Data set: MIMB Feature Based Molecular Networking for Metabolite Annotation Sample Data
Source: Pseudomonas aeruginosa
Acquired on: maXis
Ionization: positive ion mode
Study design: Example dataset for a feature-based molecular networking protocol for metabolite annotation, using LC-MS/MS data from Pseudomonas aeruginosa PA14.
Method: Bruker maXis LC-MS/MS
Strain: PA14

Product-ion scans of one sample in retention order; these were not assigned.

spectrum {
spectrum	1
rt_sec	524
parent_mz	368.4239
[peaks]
71.088,3
81.073,2
95.083,2
98.108,2
123.078,2
125.096,2
134.999,2
138.067,2
157.095,3
171.064,2
171.096,2
193.088,2
200.038,2
204.039,2
207.027,2
232.052,2
243.087,2
249.969,2
255.120,2
268.261,8
269.264,3
283.261,3
321.083,2
324.325,19
325.331,9
366.241,2
366.431,3
368.424,100
}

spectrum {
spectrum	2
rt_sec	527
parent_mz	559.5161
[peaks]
133.094,7
149.059,5
175.021,5
185.081,6
193.053,5
195.068,5
199.130,5
206.962,7
226.884,5
233.190,5
260.167,6
275.130,5
277.218,5
282.280,11
283.258,6
311.295,7
323.154,5
342.313,5
342.792,5
393.148,6
398.124,6
427.255,6
476.916,7
496.273,7
501.864,8
503.274,6
519.265,16
559.516,100
}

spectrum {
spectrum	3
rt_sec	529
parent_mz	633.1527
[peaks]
73.048,5
91.061,5
132.995,5
149.047,8
157.083,7
167.056,5
193.092,6
195.027,5
207.033,10
223.066,14
225.062,9
227.024,5
267.004,9
267.996,17
270.984,5
281.050,12
282.053,12
283.052,5
285.004,14
343.023,7
355.069,17
356.071,18
357.071,23
436.249,5
464.115,5
603.153,6
613.279,5
633.151,100
}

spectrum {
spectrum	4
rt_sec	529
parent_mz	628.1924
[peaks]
73.047,18
147.063,11
149.044,15
207.033,24
223.063,68
224.065,22
225.055,8
258.869,8
267.002,8
268.000,10
269.000,7
281.051,36
282.047,8
285.009,15
299.062,11
335.911,8
341.017,20
343.009,13
355.072,100
356.073,22
357.065,30
371.095,11
372.102,9
373.096,9
429.087,9
430.090,9
525.898,25
543.910,8
}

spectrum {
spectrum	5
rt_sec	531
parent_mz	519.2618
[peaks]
117.034,4
124.093,5
145.966,4
150.049,4
153.129,3
157.110,4
160.965,3
191.021,3
201.073,3
211.132,6
213.111,6
215.123,8
215.175,3
221.067,3
245.179,4
250.114,3
251.045,4
287.098,3
290.035,3
301.140,3
307.107,5
308.120,3
314.283,5
319.222,3
341.231,4
357.152,4
515.396,5
519.261,100
}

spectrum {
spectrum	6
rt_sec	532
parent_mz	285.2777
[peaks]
88.077,3
93.070,3
115.053,6
128.107,5
133.076,3
134.057,6
137.061,6
145.050,3
146.061,11
147.069,8
150.064,3
159.071,3
163.146,3
174.052,10
175.063,100
176.064,10
184.081,6
186.055,51
187.059,13
188.071,19
189.124,3
200.073,9
202.085,8
203.084,7
212.069,3
214.086,3
246.101,3
281.299,5
}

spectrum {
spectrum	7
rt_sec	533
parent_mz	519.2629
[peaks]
93.070,3
133.096,4
139.980,4
143.070,3
146.911,3
160.983,5
163.145,4
177.016,4
190.969,3
206.946,4
221.076,3
223.080,4
239.234,3
242.099,3
272.159,3
299.808,3
307.100,5
308.105,3
313.270,3
315.148,4
363.172,3
364.172,7
402.202,4
429.315,3
471.199,3
517.374,7
517.434,5
519.261,100
}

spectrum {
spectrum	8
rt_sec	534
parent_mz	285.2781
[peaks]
79.056,8
83.085,5
90.979,5
110.038,4
124.086,9
130.066,5
135.004,6
146.059,18
147.064,15
148.088,4
159.066,9
161.048,6
163.059,6
171.092,4
174.053,13
175.062,100
175.179,4
176.066,13
186.055,87
187.058,7
188.070,28
189.072,5
200.070,10
202.086,19
204.104,4
214.085,5
272.088,4
282.293,5
}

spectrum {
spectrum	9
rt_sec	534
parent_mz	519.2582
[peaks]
117.047,4
120.968,3
123.942,3
135.006,3
147.071,4
155.874,5
161.133,4
175.036,5
175.073,3
184.885,3
185.888,4
200.862,4
210.022,3
239.100,6
250.881,3
251.051,3
256.248,4
263.016,3
280.088,3
287.960,4
289.115,3
307.112,11
329.920,3
332.200,3
335.150,4
442.866,4
515.428,3
519.261,100
}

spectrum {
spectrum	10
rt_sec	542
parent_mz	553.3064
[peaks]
80.951,4
100.076,3
135.002,5
149.042,4
157.084,4
160.095,4
163.154,3
170.965,2
184.894,5
192.103,3
215.129,3
236.129,4
240.280,3
311.288,3
316.284,3
325.270,2
378.191,4
413.263,9
421.312,3
424.450,3
475.032,3
517.906,3
532.328,4
549.618,4
550.628,100
550.879,4
551.633,41
553.306,56
}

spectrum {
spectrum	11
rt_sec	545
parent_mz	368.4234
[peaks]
64.977,2
86.098,2
109.103,2
111.041,2
135.000,4
151.034,2
161.135,2
162.052,2
175.001,2
184.891,3
203.055,2
205.084,2
213.159,2
249.251,2
256.085,2
256.153,2
264.054,2
267.272,2
268.267,11
269.271,2
306.177,2
310.306,2
324.324,22
325.328,12
329.260,2
349.158,2
365.108,3
368.424,100
}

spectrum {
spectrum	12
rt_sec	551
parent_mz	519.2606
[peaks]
64.978,4
89.063,6
95.083,3
98.920,4
111.044,3
123.120,4
127.149,3
135.118,4
140.068,4
150.024,4
150.100,4
177.113,4
215.124,4
243.166,6
243.982,4
267.996,4
294.025,3
301.222,4
305.167,3
328.053,3
353.191,4
355.286,4
397.186,5
419.238,4
445.093,4
482.285,4
517.371,4
519.262,100
}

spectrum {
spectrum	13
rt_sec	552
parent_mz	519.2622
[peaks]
69.072,4
98.918,3
127.039,4
135.005,3
140.068,3
143.070,3
184.889,4
197.127,4
200.861,5
203.094,3
226.045,3
232.988,3
244.846,3
251.046,3
268.852,3
288.840,3
303.121,3
307.194,3
308.125,3
339.110,4
347.170,5
353.025,3
365.260,3
385.186,3
448.351,3
450.223,4
517.367,3
519.261,100
}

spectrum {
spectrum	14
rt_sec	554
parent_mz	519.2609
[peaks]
140.067,4
143.089,4
159.016,5
161.133,4
184.888,5
193.986,3
203.053,3
227.171,3
229.140,4
241.104,4
245.075,4
245.098,3
269.038,3
307.191,4
325.151,4
326.848,3
333.982,4
340.162,5
346.791,3
363.168,3
377.282,4
385.188,4
404.977,5
429.338,4
515.366,4
515.421,6
517.373,8
519.260,100
}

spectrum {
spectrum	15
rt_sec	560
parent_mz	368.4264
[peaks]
60.091,3
92.981,2
101.063,3
109.103,4
113.133,2
124.939,2
133.100,2
135.005,4
139.063,2
146.945,2
155.074,2
181.120,2
184.890,2
203.050,5
219.023,2
223.096,2
250.034,2
263.114,2
268.262,6
273.219,2
301.214,3
310.800,2
324.327,29
325.136,2
325.330,13
345.146,2
365.103,3
368.424,100
}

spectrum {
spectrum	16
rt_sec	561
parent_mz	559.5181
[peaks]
135.001,5
136.007,5
139.076,3
171.012,3
173.063,3
176.065,5
191.074,3
195.099,4
243.115,4
260.165,6
261.103,3
282.283,5
283.260,7
296.904,4
310.305,8
311.292,8
312.296,3
335.887,3
354.218,3
356.337,3
386.933,3
428.863,6
483.843,6
498.285,5
519.252,9
520.263,4
557.432,7
559.515,100
}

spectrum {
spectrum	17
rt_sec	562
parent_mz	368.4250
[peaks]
60.084,3
69.073,3
86.107,2
96.922,2
98.921,2
146.028,2
153.088,2
157.081,2
159.114,1
174.013,2
184.889,4
185.027,2
185.074,2
191.028,2
193.090,3
253.935,2
268.261,4
283.267,2
324.327,37
325.329,11
327.318,2
366.875,2
368.425,100
}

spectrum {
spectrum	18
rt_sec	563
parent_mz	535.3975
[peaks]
166.083,3
167.008,5
223.130,19
242.846,3
251.046,8
279.153,11
281.300,6
282.280,61
283.287,18
284.282,4
299.308,16
300.306,15
307.106,4
313.276,7
337.201,4
363.174,14
364.172,5
419.233,9
420.244,3
449.287,8
467.291,3
476.379,5
497.281,20
498.287,5
532.341,4
532.487,4
533.342,5
535.397,100
}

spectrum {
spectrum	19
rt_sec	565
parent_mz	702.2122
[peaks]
73.048,8
147.066,16
149.045,22
207.031,7
223.064,59
224.063,15
225.061,10
266.999,38
267.998,14
281.051,48
282.050,13
283.051,11
285.007,10
297.081,11
299.061,24
300.062,6
341.018,43
342.018,12
355.070,100
356.070,36
357.069,20
358.064,8
359.030,10
371.108,14
372.101,12
373.098,8
429.088,22
445.118,11
}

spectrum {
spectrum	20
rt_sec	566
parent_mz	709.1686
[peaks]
120.967,12
164.007,6
173.083,5
211.208,6
225.061,8
255.065,6
265.245,5
327.094,5
341.016,6
344.017,6
355.066,10
357.062,15
359.072,12
421.228,6
449.129,7
519.024,6
549.487,12
565.520,5
571.479,9
575.502,23
607.393,8
608.400,6
663.474,5
669.447,6
707.168,100
707.456,10
707.490,7
709.171,47
}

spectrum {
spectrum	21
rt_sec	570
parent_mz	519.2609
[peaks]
75.054,3
104.997,3
123.083,3
148.119,2
150.982,2
154.091,2
159.065,3
167.005,2
184.889,4
209.153,2
212.235,2
240.236,2
245.087,2
250.147,3
265.978,2
268.269,3
278.286,2
293.937,2
298.210,2
311.291,2
325.104,3
344.104,3
403.279,3
443.306,3
458.204,2
463.262,3
517.371,8
519.261,100
}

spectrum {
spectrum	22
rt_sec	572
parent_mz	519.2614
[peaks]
95.087,7
107.082,3
111.040,3
129.053,3
131.108,5
134.970,3
135.081,3
137.133,3
142.941,6
155.144,3
162.051,3
175.086,3
190.927,4
215.121,4
227.197,3
231.067,3
255.057,3
258.106,3
260.162,3
262.006,3
283.269,3
465.206,3
474.835,3
503.220,3
515.396,4
516.387,4
517.376,8
519.261,100
}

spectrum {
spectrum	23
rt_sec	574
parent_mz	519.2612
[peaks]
96.079,2
104.992,3
133.087,3
140.076,3
146.914,2
146.941,3
160.071,2
165.092,3
177.016,5
184.893,6
191.030,3
203.049,3
226.121,2
243.842,2
251.046,2
253.090,3
266.107,3
277.110,3
345.929,2
351.223,3
355.294,3
363.175,2
388.126,3
477.333,3
515.389,7
517.219,3
517.372,6
519.261,100
}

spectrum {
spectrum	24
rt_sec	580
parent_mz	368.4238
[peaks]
83.085,2
86.106,2
95.088,4
97.066,1
107.968,1
109.102,2
113.107,2
123.078,1
125.059,1
131.007,1
135.003,2
137.060,1
139.050,2
146.947,2
156.106,2
158.090,1
171.099,1
184.890,2
189.088,2
258.871,1
261.103,1
266.112,2
323.311,2
324.325,41
325.327,6
327.163,1
337.027,1
368.425,100
}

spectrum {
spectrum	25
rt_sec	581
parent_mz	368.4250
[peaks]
60.086,1
62.984,2
64.978,1
71.086,1
85.100,2
95.081,1
106.087,1
135.005,1
156.040,1
157.083,3
161.085,1
171.097,1
173.992,1
175.117,1
188.969,1
200.205,1
213.166,1
218.113,1
230.090,1
231.144,1
235.093,1
275.078,1
278.948,1
309.043,1
324.325,32
325.331,5
331.105,1
368.425,100
}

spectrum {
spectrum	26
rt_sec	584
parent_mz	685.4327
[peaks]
87.976,5
89.063,9
101.058,5
157.084,5
199.164,6
237.222,5
248.240,5
257.157,5
283.259,5
308.294,5
311.292,5
332.146,5
341.205,5
479.386,5
479.651,6
498.278,7
519.260,5
519.360,11
535.249,5
549.380,5
549.492,8
552.333,12
608.401,6
609.397,6
664.441,6
682.445,7
682.492,5
685.435,100
}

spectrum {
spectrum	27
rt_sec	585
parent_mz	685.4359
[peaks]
89.061,8
102.043,4
133.086,8
150.105,4
161.023,4
177.112,4
184.888,6
215.125,5
219.023,4
221.146,4
223.065,4
283.266,5
287.111,4
309.275,4
311.161,5
357.163,4
431.294,4
440.215,6
497.267,6
519.371,4
549.495,5
552.326,10
608.389,5
664.450,4
665.459,5
683.437,6
683.495,6
685.433,100
}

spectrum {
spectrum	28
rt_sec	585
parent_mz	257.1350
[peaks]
104.049,11
105.036,4
105.067,2
110.067,3
123.041,2
123.081,5
130.067,6
134.055,3
137.032,3
144.042,4
146.060,16
147.067,23
147.089,5
149.080,4
156.079,3
159.093,3
161.048,4
171.104,3
172.088,3
174.116,3
175.062,100
176.064,9
186.057,14
187.927,3
188.069,16
197.083,3
201.075,3
216.151,2
}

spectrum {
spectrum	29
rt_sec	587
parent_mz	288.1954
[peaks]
105.039,7
106.971,4
109.060,4
116.048,5
135.003,10
146.060,8
147.067,12
148.091,5
150.068,4
161.037,5
167.078,4
174.054,4
175.062,75
176.065,17
177.068,4
186.054,46
187.056,7
188.070,15
198.090,4
200.070,10
201.074,6
203.084,4
205.142,4
214.089,5
214.160,4
286.179,38
286.260,4
288.193,100
}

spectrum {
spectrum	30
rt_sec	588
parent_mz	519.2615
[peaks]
121.088,1
126.058,1
169.062,1
171.103,1
174.011,1
180.104,1
184.890,1
185.887,1
216.985,1
219.063,1
245.896,1
263.047,1
270.963,1
285.300,1
299.309,1
339.158,1
344.160,1
356.186,1
466.241,1
473.544,1
474.284,1
515.261,1
516.370,2
516.389,2
517.227,1
517.304,1
517.375,2
519.262,100
}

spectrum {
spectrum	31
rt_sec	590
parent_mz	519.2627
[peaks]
80.950,1
89.062,3
146.937,1
150.142,1
174.013,1
183.898,1
185.893,1
200.865,1
201.906,1
241.076,1
251.051,1
263.124,1
271.313,1
284.811,2
297.018,1
299.198,1
302.800,1
304.900,1
307.109,2
311.294,1
363.174,1
371.252,1
515.375,1
516.412,2
517.222,1
517.379,3
517.470,1
519.261,100
}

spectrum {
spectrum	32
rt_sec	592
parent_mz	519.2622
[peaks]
64.979,1
89.058,1
107.970,1
124.087,1
135.002,2
137.135,1
139.074,1
150.024,1
150.037,2
174.104,1
175.134,1
184.888,2
191.106,1
244.883,1
251.048,2
253.188,1
255.943,1
298.345,2
315.136,1
322.919,1
351.955,1
391.818,1
407.213,1
407.352,1
483.163,1
515.390,2
516.392,1
519.260,100
}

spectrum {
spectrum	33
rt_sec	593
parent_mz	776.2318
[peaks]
73.048,15
149.044,12
207.033,5
223.064,28
225.062,7
266.998,20
268.002,5
268.994,8
281.052,37
282.051,15
285.010,12
297.081,7
299.061,16
300.061,5
341.018,39
342.020,8
343.017,15
355.069,100
356.071,30
357.069,22
359.029,9
360.033,5
371.101,26
372.101,19
429.090,19
430.090,10
431.084,5
445.119,8
}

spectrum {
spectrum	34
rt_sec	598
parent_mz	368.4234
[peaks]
58.066,1
61.085,2
109.100,2
111.082,1
119.086,1
123.118,1
133.002,2
135.004,7
149.107,2
151.034,1
161.019,1
165.051,1
167.005,1
183.155,2
203.055,1
205.097,1
217.082,1
241.230,1
257.143,1
265.073,1
299.165,1
301.215,1
307.273,1
324.324,30
325.329,7
328.397,1
366.409,2
368.423,100
}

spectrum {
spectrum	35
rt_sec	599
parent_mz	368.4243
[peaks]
60.085,3
67.055,1
81.070,1
90.977,1
101.060,1
103.123,2
112.118,1
115.075,1
121.067,1
124.089,1
135.003,1
157.028,1
173.081,1
186.888,1
193.083,1
203.120,1
222.999,1
253.133,1
268.258,1
283.262,1
300.194,1
313.194,1
324.326,25
325.329,6
326.329,1
352.397,1
353.335,1
368.424,100
}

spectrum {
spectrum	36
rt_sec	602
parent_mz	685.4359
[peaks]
158.022,3
172.147,3
208.027,3
223.065,6
224.065,4
225.042,7
266.997,8
281.051,17
297.083,11
299.061,8
313.177,6
342.020,3
355.067,16
356.066,10
357.067,4
371.097,4
371.236,4
430.085,3
495.270,6
497.273,3
520.266,4
535.231,4
552.330,5
553.390,8
608.378,4
665.465,4
683.424,4
685.436,100
}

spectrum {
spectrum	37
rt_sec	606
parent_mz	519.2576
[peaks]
87.045,1
107.083,1
124.087,1
151.097,1
181.078,1
186.136,1
186.893,1
186.997,1
189.046,2
191.064,1
201.147,1
207.064,1
217.099,1
254.998,1
265.061,1
282.224,1
286.187,1
324.998,1
359.847,1
371.164,1
378.838,1
389.203,1
403.312,1
457.317,1
515.397,2
516.396,1
517.363,5
519.257,100
}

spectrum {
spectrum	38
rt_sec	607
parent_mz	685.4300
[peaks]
106.949,3
133.085,3
177.046,3
195.098,3
221.084,3
223.064,11
227.032,3
227.200,5
281.050,6
295.145,4
298.080,3
311.295,3
323.147,3
341.019,5
355.069,5
399.174,3
483.254,3
484.397,3
496.259,6
519.255,4
551.325,4
552.330,9
554.858,3
598.860,3
633.424,3
666.462,3
683.468,4
685.431,100
}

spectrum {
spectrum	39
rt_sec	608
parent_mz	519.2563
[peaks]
87.975,1
121.099,1
129.076,1
133.088,1
150.975,1
170.960,1
179.103,1
181.066,1
197.110,1
201.118,1
218.007,1
220.951,1
231.097,1
251.139,1
304.980,1
325.219,1
335.131,1
347.178,1
353.120,1
371.082,1
375.987,1
407.126,1
440.256,1
474.403,1
515.392,3
516.389,2
517.373,2
519.256,100
}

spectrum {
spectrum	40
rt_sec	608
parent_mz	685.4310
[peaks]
80.952,4
107.969,3
151.145,3
155.110,3
173.078,3
196.995,3
215.126,4
223.062,7
225.056,5
247.043,3
281.048,5
355.069,4
405.232,4
487.280,3
496.265,5
519.262,5
520.250,4
530.271,3
552.325,4
553.340,4
627.445,3
664.463,5
665.461,3
681.422,3
682.565,3
682.869,3
683.496,8
685.429,100
}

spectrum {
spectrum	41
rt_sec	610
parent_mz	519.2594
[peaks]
119.088,2
131.068,1
137.094,1
158.084,1
162.998,1
171.065,1
176.124,1
184.893,1
185.154,1
207.136,1
235.100,1
237.093,1
248.994,1
266.903,1
270.315,1
303.125,1
337.107,1
355.136,1
368.435,1
422.206,1
435.157,1
481.195,1
515.387,3
516.378,2
516.435,2
517.225,2
517.373,8
519.259,100
}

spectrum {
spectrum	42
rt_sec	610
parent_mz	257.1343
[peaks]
90.977,4
104.050,5
108.066,3
121.070,4
125.073,9
130.064,7
137.096,3
146.062,4
147.068,14
149.090,5
155.061,4
156.079,8
157.075,4
168.086,4
171.098,4
173.089,4
174.093,4
175.063,100
176.066,11
186.056,5
188.070,30
189.076,7
198.090,4
208.115,5
212.079,3
224.153,4
228.118,4
247.161,4
}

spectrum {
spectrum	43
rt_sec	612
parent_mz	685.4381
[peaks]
155.107,3
163.073,4
177.114,5
179.105,3
183.094,3
239.108,3
269.039,3
328.136,3
355.070,4
356.067,3
357.070,4
439.199,3
495.266,5
495.408,3
517.391,4
519.272,3
546.403,3
553.326,3
608.406,5
619.449,4
664.454,5
665.463,3
681.490,3
683.301,4
683.452,4
683.530,5
683.621,3
685.439,100
}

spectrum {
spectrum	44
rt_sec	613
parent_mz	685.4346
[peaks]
107.970,5
133.085,5
207.034,4
219.073,3
223.067,5
303.160,2
311.137,3
341.022,2
355.071,4
369.201,4
369.264,2
371.170,2
401.998,3
405.217,7
438.093,3
467.380,2
471.343,3
476.402,2
495.258,5
496.257,4
497.279,4
523.334,3
552.345,4
608.398,3
664.444,6
681.381,2
683.431,6
685.439,100
}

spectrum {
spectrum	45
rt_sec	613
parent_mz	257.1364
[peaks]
100.078,7
106.068,6
130.065,9
133.048,14
145.075,10
146.060,24
147.068,43
148.966,6
158.070,8
160.092,7
161.069,7
162.983,8
171.101,8
172.087,8
172.116,7
175.064,100
175.111,6
178.111,6
187.091,7
188.071,36
190.092,10
203.094,6
211.057,7
212.060,8
225.069,9
239.086,9
242.104,7
243.127,7
}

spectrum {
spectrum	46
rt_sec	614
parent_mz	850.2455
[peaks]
73.048,16
147.065,17
150.050,5
221.084,10
223.064,20
225.040,4
266.998,16
281.050,30
282.051,10
283.051,7
285.011,7
297.080,6
298.090,4
299.060,14
341.015,25
342.015,11
343.014,5
355.068,100
356.070,30
357.067,19
359.028,11
371.101,29
372.098,9
429.088,13
430.087,7
431.095,5
445.118,10
446.123,5
}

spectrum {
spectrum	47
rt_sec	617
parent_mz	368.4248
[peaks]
60.085,1
71.087,1
81.070,1
86.101,1
89.992,1
95.085,2
115.075,1
135.003,3
143.072,1
149.096,1
171.105,1
173.079,1
181.008,1
189.961,1
191.030,1
193.083,1
227.083,1
230.123,1
283.261,1
285.138,1
304.144,1
307.290,2
310.309,1
315.145,1
324.326,18
325.332,4
366.128,1
368.425,100
}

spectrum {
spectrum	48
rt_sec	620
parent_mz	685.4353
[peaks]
133.089,6
162.997,9
165.052,5
217.108,7
224.057,5
255.232,6
323.147,7
355.069,6
365.173,5
367.276,5
397.135,5
429.086,11
445.285,6
451.814,8
495.278,6
496.269,12
555.289,6
609.436,6
619.391,5
641.955,5
653.087,7
664.324,7
681.530,6
682.488,6
683.473,8
685.437,100
}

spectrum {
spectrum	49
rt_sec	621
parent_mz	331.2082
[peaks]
58.067,7
82.945,6
91.055,13
91.087,11
118.970,6
119.085,14
121.062,8
149.131,6
152.057,7
155.083,5
157.084,8
175.151,6
183.102,8
187.220,7
214.254,6
229.112,10
230.146,6
240.269,13
246.113,6
265.168,7
268.264,5
277.137,7
284.194,8
327.378,12
329.196,9
329.225,13
329.365,7
331.209,100
}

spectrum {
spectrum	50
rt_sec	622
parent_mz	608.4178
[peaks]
95.052,3
203.127,3
205.043,2
209.057,2
227.200,6
327.921,2
355.065,3
355.926,9
402.986,3
441.882,4
464.851,3
511.892,4
512.887,5
523.898,8
524.878,2
525.893,21
526.896,13
527.896,5
529.893,4
542.922,3
543.906,16
544.912,4
561.354,3
605.277,4
605.405,8
606.347,3
606.389,8
608.417,100
}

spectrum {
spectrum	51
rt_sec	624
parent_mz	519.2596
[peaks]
57.071,2
100.111,2
101.058,2
111.080,2
131.073,2
173.993,2
177.020,2
188.071,2
191.008,2
215.126,3
227.199,7
245.883,2
251.137,2
255.240,2
298.341,3
299.169,2
313.158,3
323.103,2
329.319,2
371.162,4
379.163,2
381.186,3
488.315,2
506.789,2
515.405,3
516.388,4
517.366,4
519.260,100
}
